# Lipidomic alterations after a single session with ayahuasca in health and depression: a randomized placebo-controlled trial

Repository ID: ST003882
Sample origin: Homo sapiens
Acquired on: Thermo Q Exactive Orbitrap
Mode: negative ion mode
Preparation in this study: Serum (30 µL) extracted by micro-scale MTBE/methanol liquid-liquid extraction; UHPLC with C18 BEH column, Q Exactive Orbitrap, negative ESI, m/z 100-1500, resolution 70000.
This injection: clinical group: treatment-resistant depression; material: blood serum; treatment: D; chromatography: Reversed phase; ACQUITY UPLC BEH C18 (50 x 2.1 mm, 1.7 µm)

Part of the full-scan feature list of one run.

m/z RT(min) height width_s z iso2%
154.919 0.18 8.1e4 7 - -
472.807 0.19 9.0e4 6 - -
430.851 0.19 8.4e4 5 - -
208.925 0.21 2.2e5 12 - -
114.936 0.21 2.0e5 11 - -
311.295 0.21 9.9e4 9 - -
208.924 0.22 3.0e5 9 - -
334.863 0.22 1.1e5 14 - -
312.731 0.22 9.7e4 16 - -
175.954 0.22 9.5e4 4 - -
145.087 0.22 9.1e4 12 - -
314.729 0.22 8.1e4 5 - -
333.155 0.22 8.0e4 6 - -
273.883 0.23 3.0e5 18 - -
214.833 0.23 2.7e5 20 - -
125.900 0.23 2.7e5 8 - -
132.900 0.23 1.0e5 5 - -
410.817 0.23 9.9e4 4 - -
122.033 0.23 8.3e4 23 - -
115.004 0.23 7.1e4 19 - -
136.892 0.25 4.4e5 11 - -
192.911 0.25 2.9e5 10 - -
135.895 0.25 1.7e5 9 - -
287.114 0.25 9.7e4 4 - -
270.889 0.25 8.5e4 7 - -
216.830 0.25 7.6e4 19 - -
213.077 0.26 1.3e5 14 - -
254.949 0.26 1.0e5 17 - -
272.895 0.27 1.2e5 19 - -
172.965 0.27 1.2e5 10 - -
214.914 0.27 1.1e5 19 - -
339.290 0.27 9.5e4 6 - -
196.903 0.28 2.4e5 16 - -
317.160 0.28 1.0e5 7 - -
175.097 0.28 9.8e4 34 - -
139.023 0.28 9.4e4 5 - -
241.072 0.28 9.3e4 22 - -
257.103 0.28 8.9e4 14 - -
167.071 0.28 7.9e4 7 - -
445.863 0.29 2.6e5 19 - -
286.899 0.29 1.6e5 14 - -
523.840 0.29 1.0e5 17 - -
283.191 0.29 9.8e4 16 - -
199.053 0.29 9.6e4 31 - -
131.071 0.29 9.1e4 38 - -
351.860 0.29 8.8e4 20 - -
401.218 0.29 8.8e4 9 - -
368.871 0.29 8.1e4 6 - -
710.749 0.29 7.2e4 7 - -
446.861 0.31 1.5e5 14 - -
187.134 0.31 7.5e4 6 - -
286.783 0.31 7.3e4 10 - -
208.946 0.32 1.7e5 7 - -
428.837 0.32 1.3e5 17 - -
388.879 0.32 9.6e4 9 - -
543.284 0.32 8.9e4 14 - -
240.059 0.32 8.2e4 18 - -
294.896 0.32 7.6e4 31 - -
414.871 0.33 4.7e5 19 1 -
406.936 0.33 3.4e5 21 - -
350.860 0.33 3.2e5 16 - -
522.841 0.33 2.7e5 21 - -
360.948 0.33 1.4e5 23 - -
275.879 0.33 8.6e4 9 - -
427.852 0.33 8.5e4 19 - -
403.197 0.33 7.8e4 23 - -
532.888 0.33 7.6e4 6 - -
432.832 0.34 2.6e5 26 - -
572.805 0.34 2.3e5 29 1 40
276.968 0.34 1.0e5 26 - -
503.833 0.34 9.0e4 7 - -
377.003 0.34 9.0e4 6 - -
118.041 0.34 8.9e4 18 - -
241.057 0.34 8.8e4 30 - -
113.061 0.34 7.2e4 28 - -
125.900 0.36 2.3e5 4 - -
494.828 0.36 1.5e5 28 - -
470.828 0.36 1.3e5 28 - -
353.857 0.36 1.0e5 10 - -
436.929 0.36 8.1e4 10 - -
426.853 0.37 3.6e5 20 - -
358.951 0.37 3.5e5 22 - -
492.848 0.37 1.7e5 13 - -
408.933 0.37 1.7e5 18 - -
632.772 0.37 9.9e4 9 - -
330.956 0.38 4.6e5 25 - -
628.746 0.38 4.0e5 22 - -
237.950 0.38 2.4e5 21 - -
552.766 0.38 1.6e5 17 - -
550.860 0.38 1.4e5 26 - -
172.950 0.38 1.2e5 29 - -
598.821 0.39 1.4e5 20 - -
370.923 0.39 1.1e5 25 - -
127.076 0.39 8.4e4 16 - -
414.821 0.39 8.2e4 12 - -
357.192 0.39 7.1e4 4 - -
236.953 0.40 3.1e5 23 - -
521.843 0.40 1.6e5 18 - -
504.830 0.40 1.4e5 21 - -
155.108 0.40 8.1e4 8 - -
564.994 0.40 7.3e4 6 - -
432.988 0.41 1.2e5 25 - -
407.936 0.41 8.0e4 11 - -
232.913 0.41 7.8e4 7 - -
316.925 0.43 1.1e5 26 - -
436.858 0.43 9.9e4 23 - -
259.082 0.43 8.9e4 16 - -
474.839 0.43 7.4e4 4 - -
550.769 0.44 4.3e5 22 1 -
490.851 0.44 2.8e5 16 1 -
394.903 0.44 9.8e4 16 - -
225.796 0.44 9.4e4 4 - -
592.816 0.44 8.6e4 7 - -
273.098 0.44 7.4e4 7 - -
237.958 0.44 7.3e4 14 - -
509.812 0.45 3.3e5 26 - -
125.900 0.45 2.2e5 14 - -
329.958 0.45 1.9e5 17 - -
688.713 0.45 1.8e5 20 1 -
630.743 0.45 1.5e5 15 - -
394.863 0.45 1.5e5 17 - -
766.690 0.45 1.2e5 20 - -
654.808 0.45 1.2e5 24 - -
548.862 0.45 8.8e4 11 - -
472.841 0.45 8.5e4 12 - -
142.012 0.45 8.4e4 25 - -
329.160 0.45 7.8e4 28 - -
472.882 0.45 7.7e4 15 - -
247.082 0.45 7.5e4 9 - -
354.854 0.45 7.5e4 5 - -
470.885 0.46 2.2e5 13 - -
449.845 0.46 2.1e5 22 - -
376.944 0.46 2.1e5 14 - -
519.240 0.46 1.5e5 26 - -
168.030 0.46 1.1e5 46 - -
549.860 0.46 8.0e4 10 - -
175.954 0.46 8.0e4 25 - -
225.113 0.46 7.8e4 8 - -
451.875 0.47 2.9e5 12 - -
435.861 0.47 1.5e5 30 - -
568.828 0.47 1.0e5 13 - -
547.863 0.49 2.4e5 12 - -
529.852 0.49 1.3e5 9 - -
413.824 0.49 1.0e5 22 - -
600.819 0.49 9.2e4 13 - -
297.917 0.49 7.2e4 11 - -
491.801 0.49 7.2e4 6 - -
375.894 0.50 2.3e5 22 - -
378.940 0.50 1.4e5 14 - -
610.790 0.50 1.3e5 10 - -
172.966 0.50 1.1e5 23 - -
298.966 0.50 9.9e4 18 - -
331.956 0.50 7.7e4 10 - -
458.010 0.51 1.4e5 17 - -
452.873 0.51 1.3e5 10 - -
230.935 0.51 1.3e5 19 - -
257.052 0.51 9.5e4 15 - -
145.087 0.51 7.3e4 22 - -
625.840 0.53 9.9e4 10 - -
357.974 0.53 9.3e4 19 - -
690.710 0.53 7.9e4 20 - -
353.949 0.53 7.4e4 7 - -
433.955 0.54 1.7e5 20 - -
471.882 0.54 1.6e5 16 - -
296.920 0.54 1.1e5 13 - -
188.897 0.55 2.9e5 16 - -
190.895 0.55 1.8e5 17 - -
356.977 0.55 1.4e5 18 - -
339.290 0.55 7.1e4 12 - -
512.838 0.56 1.4e5 31 - -
489.248 0.56 9.9e4 18 - -
385.970 0.57 1.8e5 17 1 -
434.953 0.57 8.4e4 12 - -
310.956 0.57 8.1e4 17 - -
453.872 0.58 7.8e4 7 - -
278.001 0.60 4.2e5 18 - -
546.259 0.60 2.4e5 14 - -
178.095 0.60 9.3e4 20 - -
632.771 0.60 8.4e4 12 - -
112.002 0.60 7.1e4 12 - -
187.134 0.61 7.4e4 20 - -
130.992 0.62 3.6e5 11 - -
307.993 0.62 3.0e5 18 - -
141.011 0.62 1.6e5 14 - -
452.072 0.63 1.1e5 20 - -
172.950 0.63 1.0e5 12 - -
225.796 0.63 7.6e4 9 - -
141.011 0.65 2.0e5 8 - -
125.900 0.65 1.7e5 14 - -
314.873 0.65 1.0e5 22 - -
297.008 0.65 8.8e4 10 - -
271.228 0.65 7.9e4 12 - -
254.907 0.65 7.3e4 12 - -
617.737 0.66 2.5e5 4 2 -
332.884 0.66 1.3e5 29 - -
238.077 0.66 1.2e5 3 - -
336.909 0.67 1.5e5 10 - -
534.820 0.67 9.2e4 12 - -
396.876 0.67 8.5e4 8 - -
194.940 0.67 8.4e4 12 - -
